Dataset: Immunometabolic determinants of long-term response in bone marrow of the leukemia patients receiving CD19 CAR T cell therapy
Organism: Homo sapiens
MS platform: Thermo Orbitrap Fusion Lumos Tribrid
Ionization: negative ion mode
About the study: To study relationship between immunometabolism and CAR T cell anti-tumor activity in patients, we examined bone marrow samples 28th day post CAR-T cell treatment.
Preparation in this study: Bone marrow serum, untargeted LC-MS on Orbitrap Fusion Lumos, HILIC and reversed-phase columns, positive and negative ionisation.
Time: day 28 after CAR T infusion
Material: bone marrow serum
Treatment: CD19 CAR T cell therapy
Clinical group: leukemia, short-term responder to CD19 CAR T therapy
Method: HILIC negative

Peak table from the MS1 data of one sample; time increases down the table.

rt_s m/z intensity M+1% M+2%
82 455.3747 1.6e5 - -
82 605.4428 1.5e5 - -
83 356.1717 1.3e6 20 -
83 513.4155 6.6e5 33 -
83 580.3863 4.9e5 - -
83 609.4745 3.3e5 - -
83 574.3968 3.1e5 - -
83 554.3705 3.1e5 - -
83 524.3231 2.6e5 - -
83 415.2858 2.0e5 - -
83 498.3079 1.6e5 - -
83 137.0244 7.1e5 - -
83 341.2698 6.4e5 - -
83 245.0671 4.0e5 - -
83 165.0921 3.8e5 - -
83 367.2855 3.2e5 - -
83 611.4898 2.4e5 - -
83 572.3808 2.4e5 - -
83 502.3391 2.3e5 - -
83 327.2543 2.2e5 - -
83 598.3969 1.8e5 - -
83 100.0040 1.6e5 - -
83 559.3993 1.4e5 - -
83 250.1450 1.3e5 - -
84 170.0737 6.9e5 - -
84 415.2165 6.3e5 26 -
84 277.1445 6.0e5 - -
84 239.0754 5.8e5 - -
84 253.1446 5.3e5 - -
84 169.0659 4.4e5 - -
84 602.4280 4.4e5 38 -
84 209.1546 4.4e5 - -
84 552.3547 3.9e5 28 -
84 235.1704 3.2e5 - -
84 93.0345 1.9e5 - -
84 503.3389 1.4e5 - -
84 383.2804 1.3e5 - -
84 351.2542 1.2e6 23 -
84 309.1711 1.0e6 18 -
84 353.2699 9.6e5 22 -
84 115.0037 8.8e5 - -
84 507.3694 8.3e5 34 -
84 325.2386 5.9e5 25 -
84 379.2856 5.8e5 - -
84 182.9886 4.1e5 - -
84 169.0176 4.0e5 - -
84 295.2279 3.9e5 - -
84 267.1966 3.1e5 - -
84 553.4115 2.7e5 52 -
84 122.9757 2.2e5 - -
84 465.3221 2.2e5 - -
84 549.3807 1.9e5 - -
84 229.1809 1.7e5 - -
84 561.4160 1.7e5 - -
84 421.2965 1.3e5 - -
84 169.0408 1.2e5 - -
84 548.3807 9.9e4 - -
85 441.3590 1.4e6 35 -
85 339.2541 1.4e6 34 -
85 485.3850 1.3e6 29 -
85 299.2592 9.5e5 22 -
85 337.2386 9.3e5 25 -
85 377.2699 8.8e5 23 -
85 241.1809 8.7e5 - -
85 215.1652 8.1e5 - -
85 157.0870 8.0e5 - -
85 239.0854 7.7e5 - -
85 349.2386 6.7e5 20 -
85 363.2543 6.6e5 31 -
85 407.2807 5.4e5 27 -
85 243.1965 5.3e5 - -
85 323.2229 5.1e5 - -
85 505.3540 4.6e5 28 -
85 467.3379 3.8e5 36 -
85 433.2964 3.2e5 - -
85 551.3957 2.9e5 - -
85 201.1496 2.8e5 - -
85 138.0560 2.6e5 - -
85 361.2384 2.4e5 - -
85 373.1867 2.3e5 - -
85 477.3227 2.3e5 - -
85 375.2542 2.2e5 - -
85 211.1340 1.9e5 - -
85 248.9733 1.8e5 - -
85 544.3496 1.7e5 - -
85 71.0138 1.2e5 - -
85 497.3850 1.1e5 - -
85 497.3487 1.0e5 - -
85 288.0042 1.0e5 - -
86 329.2335 1.1e6 23 -
86 401.2006 8.5e5 21 -
86 213.1496 7.2e5 - -
86 239.1653 5.0e5 - -
86 327.2179 4.1e5 - -
86 183.1027 3.9e5 - -
86 269.1302 3.5e5 - -
86 380.1061 2.9e5 - -
86 156.0125 2.8e5 - -
86 243.1602 2.3e5 - -
86 287.2229 2.0e5 - -
86 199.0976 2.0e5 - -
86 359.2228 1.5e5 - -
86 381.2648 1.2e5 - -
86 166.9935 8.1e4 - -
86 129.0194 1.2e6 - -
86 335.2229 4.0e5 24 -
86 447.3121 3.7e5 - -
86 160.0404 3.3e5 - -
86 85.0295 3.1e5 - -
86 405.2650 2.3e5 - -
86 102.0098 2.1e5 - -
86 255.1140 1.6e5 - -
87 507.2240 8.2e5 29 -
87 351.1637 3.4e5 - -
87 225.0644 3.1e5 - -
87 299.2229 2.7e5 - -
87 257.2122 1.8e5 - -
87 189.0558 1.5e5 - -
87 493.2737 1.3e5 - -
87 401.3428 1.3e5 - -
87 229.9966 9.3e4 - -
87 353.0606 1.2e5 - -
88 427.2162 6.6e5 24 -
88 333.2072 6.5e5 29 -
88 290.9688 5.7e5 - -
88 457.3541 5.1e5 35 -
88 227.1288 4.2e5 - -
88 520.3491 9.5e4 - -
88 161.9136 9.4e5 - -
88 319.2643 5.3e5 25 -
88 413.1644 4.6e5 22 -
88 266.5506 4.0e5 - -
88 265.0749 2.5e5 - -
88 324.2263 1.3e5 - -
88 426.2501 1.2e5 - -
88 244.9760 9.8e4 - -
88 355.1881 7.5e4 - -
89 146.9659 1.3e6 - -
89 211.0976 8.3e5 12 -
89 387.2542 4.4e5 25 -
89 585.3529 2.9e5 - -
89 167.1077 1.9e5 - -
89 395.1534 1.5e5 - -
89 559.3274 8.9e4 - -
89 361.2040 8.6e4 - -
89 135.8948 8.2e4 - -
89 185.0932 3.1e5 - -
89 143.9914 1.5e5 - -
89 381.1380 1.2e5 - -
89 162.9138 1.1e5 - -
90 399.1849 1.2e6 23 -
90 581.3217 3.4e5 - -
90 375.3270 9.9e4 - -
90 399.3271 6.9e5 26 -
90 563.4320 2.5e5 44 -
90 583.3370 2.4e5 - -
90 516.3182 2.0e5 - -
90 407.2445 1.3e5 - -
90 605.3219 8.8e4 - -
90 423.1851 8.3e4 - -
90 555.4265 7.5e4 - -
91 114.0196 3.7e5 - -
91 373.3113 9.7e4 - -
92 347.2229 1.5e5 - -
92 372.2029 8.9e4 - -
92 269.1029 8.6e4 - -
92 265.1448 6.2e5 19 -
93 299.1417 2.2e5 - -
93 235.1008 1.6e5 - -
93 321.2075 1.6e5 - -
93 417.2652 1.1e5 - -
93 166.0510 7.6e4 - -
93 383.2805 7.4e4 - -
93 187.0513 7.0e4 - -
93 173.1183 1.1e6 11 -
93 214.0333 2.9e5 - -
93 169.0870 2.0e5 - -
93 350.1401 1.9e5 - -
93 269.1393 1.3e5 - -
93 288.0042 1.2e5 - -
93 467.2111 1.1e5 - -
93 235.9716 8.1e4 - -
94 217.0618 2.5e5 - -
94 136.0404 1.3e5 - -
94 267.0522 8.6e4 - -
94 283.1915 7.8e5 21 -
94 245.0671 4.0e5 26 -
94 537.2514 2.2e5 - -
94 282.9790 2.0e5 - -
94 273.1457 1.9e5 - -
94 331.1911 1.6e5 - -
94 521.3850 1.3e5 - -
94 323.1865 1.1e5 - -
94 269.0820 1.0e5 - -
94 231.1238 8.4e4 - -
94 290.1762 6.9e4 - -
95 229.0578 1.2e6 14 -
95 345.2800 4.6e5 30 -
95 265.0633 3.3e5 - -
95 357.1016 2.7e5 - -
95 171.0775 1.8e5 - -
95 484.7359 1.3e5 - -
95 355.2491 1.1e5 - -
95 167.0349 8.4e4 - -
95 445.2963 4.2e5 27 -
95 107.0502 4.0e5 - -
95 228.1604 3.6e5 - -
95 509.3482 3.0e5 42 -
95 271.1915 2.4e5 - -
95 187.0401 1.6e5 - -
95 191.0198 1.4e5 - -
95 284.2231 1.3e5 - -
95 519.3694 1.1e5 - -
95 194.9886 9.1e4 - -
95 353.2334 8.4e4 - -
95 166.9936 7.9e4 - -
96 135.0451 8.7e5 - -
96 187.1340 6.7e5 12 -
96 211.0836 6.1e5 - -
96 151.0401 4.9e5 - -
96 297.2072 3.7e5 - -
96 375.2026 1.5e5 - -
96 307.1303 1.1e5 - -
96 449.6332 8.6e4 - -
96 471.1134 8.3e4 - -
96 604.3612 7.9e4 - -
96 614.8437 7.4e4 - -
96 401.0879 7.4e4 - -
97 224.0680 3.6e5 - -
97 155.0714 1.8e5 - -
97 483.7285 1.4e5 76 -
97 209.0138 1.3e5 - -
97 603.8497 1.1e5 - -
97 417.3383 1.1e5 - -
97 305.1753 1.1e5 - -
97 267.0909 1.0e5 - -
97 341.2334 8.7e4 - -
97 387.1849 1.4e6 - -
97 449.1315 8.4e5 27 -
97 471.7285 6.6e5 48 -
97 473.2887 6.6e5 25 -
97 307.1916 5.7e5 17 -
97 420.2088 4.0e5 57 -
97 427.2625 3.2e5 31 -
97 239.0754 3.2e5 33 -
97 511.3100 2.6e5 - -
97 783.5796 2.5e5 - -
97 341.9661 2.5e5 - -
97 178.2965 2.2e5 - -
97 504.3101 1.9e5 - -
97 195.0448 1.8e5 - -
97 224.0784 1.4e5 - -
97 602.8441 1.2e5 - -
97 486.2460 1.1e5 - -
97 232.5609 8.7e4 - -
97 343.0858 8.5e4 - -
97 545.2051 7.6e4 - -
98 295.1915 1.2e6 - -
98 487.2737 1.1e6 29 -
98 521.3489 7.2e5 37 -
98 481.3138 3.1e5 - -
98 369.2648 2.2e5 - -
98 431.1994 2.2e5 - -
98 343.2127 2.1e5 - -
98 543.3308 2.0e5 - -
98 454.2814 1.9e5 - -
98 507.3321 1.2e5 - -
98 434.2922 1.1e5 - -
98 271.9630 9.0e4 - -
98 357.2070 8.9e4 - -
98 220.9761 8.0e4 - -
98 298.2107 7.4e4 - -
98 97.8216 7.3e4 - -
98 229.9966 1.6e5 - -
98 191.0561 8.0e4 - -
98 389.1808 7.9e4 - -
99 173.0204 2.7e5 - -
99 192.0667 1.8e5 - -
99 603.3480 1.3e5 - -
99 423.2394 1.2e5 - -
99 407.1688 1.0e5 - -
99 94.9950 8.6e4 - -
100 555.3502 8.7e5 - -
100 578.3473 6.6e5 30 -
100 221.0820 3.6e5 - -
100 296.1949 2.2e5 - -
100 485.7440 2.0e5 - -
100 185.0932 2.0e5 - -
100 226.0728 1.3e5 - -
100 552.3317 1.1e5 - -
100 151.0708 8.5e4 - -
100 264.0264 8.0e4 - -
100 342.2651 7.5e4 - -
100 172.0880 5.4e5 - -
100 216.0778 5.3e5 - -
100 530.3023 1.5e5 - -
101 130.0661 6.5e5 - -
101 256.0591 7.7e4 - -
101 156.0237 1.3e6 - -
101 174.0560 7.9e5 12 -
101 159.1027 7.7e5 10 -
101 212.0374 6.1e5 - -
101 213.0451 4.3e5 - -
101 108.0203 3.9e5 - -
101 112.0153 3.8e5 - -
101 184.0186 1.4e5 - -
101 451.1471 9.1e4 - -
101 331.2644 8.4e4 - -
102 480.3100 1.1e6 - -
102 263.0231 6.6e5 - -
102 143.0713 4.0e5 - -
102 648.3898 8.6e4 - -
102 556.3528 1.9e5 - -
102 160.9364 1.7e5 - -
103 269.1296 9.7e4 - -
103 122.0248 7.2e4 - -
103 219.0155 1.2e5 - -
103 285.1819 1.1e5 - -
103 292.1919 9.9e4 - -
103 180.0302 7.7e4 - -
104 221.0668 8.7e4 - -
104 194.9059 2.5e5 - -
104 144.0497 8.3e4 - -
105 257.1759 1.1e6 15 -
105 379.5909 4.7e5 38 -
105 508.2274 2.4e5 - -
105 214.1448 1.3e5 - -
105 393.6063 7.0e4 - -
106 440.1138 1.7e5 - -
106 427.9865 3.4e5 31 -
106 346.0271 2.4e5 - -
106 389.2336 1.7e5 - -
106 134.0611 1.7e5 - -
106 271.0936 9.6e4 - -
106 319.1916 7.4e4 - -
107 155.0615 6.9e5 14 -
107 281.1759 4.3e5 25 -
107 424.0437 3.1e5 - -
107 539.0313 1.6e5 - -
107 348.0241 9.4e4 - -
107 612.2622 9.3e4 - -
107 462.0959 9.2e4 - -
107 345.1710 8.1e4 - -
107 332.0325 7.2e4 - -
107 150.0561 7.0e4 - -
107 185.1183 5.2e5 11 -
107 125.0356 1.8e5 - -
107 445.1906 1.2e5 - -
107 392.0538 1.0e5 - -
107 254.2207 7.0e4 - -
108 407.3171 1.8e5 - -
109 507.2239 7.1e5 - -
109 305.1759 2.0e5 - -
109 285.8879 1.0e5 - -
109 144.0505 9.2e4 - -
110 331.0608 5.9e5 14 -
110 394.0563 1.0e5 - -
110 160.9373 3.0e5 - -
110 269.1758 2.1e5 - -
110 83.0251 1.9e5 - -
110 112.9550 1.1e5 - -
110 166.0510 9.7e4 - -
110 367.0373 8.4e4 - -
111 99.9258 8.6e5 - -
111 160.9432 1.7e5 - -
111 95.9522 1.3e5 - -
112 158.9450 2.6e5 - -
112 113.0972 2.3e5 - -
112 212.0758 1.5e5 - -
113 216.8537 1.6e5 - -
113 132.0454 9.6e4 - -
113 220.0809 8.4e4 - -
113 176.0353 7.6e4 - -
113 241.1809 7.1e4 - -
113 232.5609 7.1e4 - -
114 211.0724 1.1e6 - -
114 163.0401 1.8e5 - -
114 268.9973 4.8e5 - -
114 119.0349 4.1e5 - -
114 463.3070 1.5e5 - -
114 317.0998 1.1e5 - -
114 129.0308 7.6e4 - -
114 187.0280 7.2e4 - -
115 239.5870 8.8e4 - -
115 142.9441 7.0e4 - -
115 211.0472 1.3e5 - -
116 255.1602 7.2e5 15 -
116 281.1145 1.2e5 - -
116 223.0976 1.1e5 - -
116 400.2495 1.1e5 - -
116 224.0783 7.2e4 - -
117 99.0451 2.0e5 - -
117 245.1144 8.8e4 - -
117 484.7357 8.0e4 - -
117 519.3699 7.2e4 - -
117 147.0299 1.7e5 - -
118 228.9808 1.7e5 - -
118 204.9999 7.2e4 - -
118 202.9576 7.2e4 - -
118 327.1910 7.0e4 - -
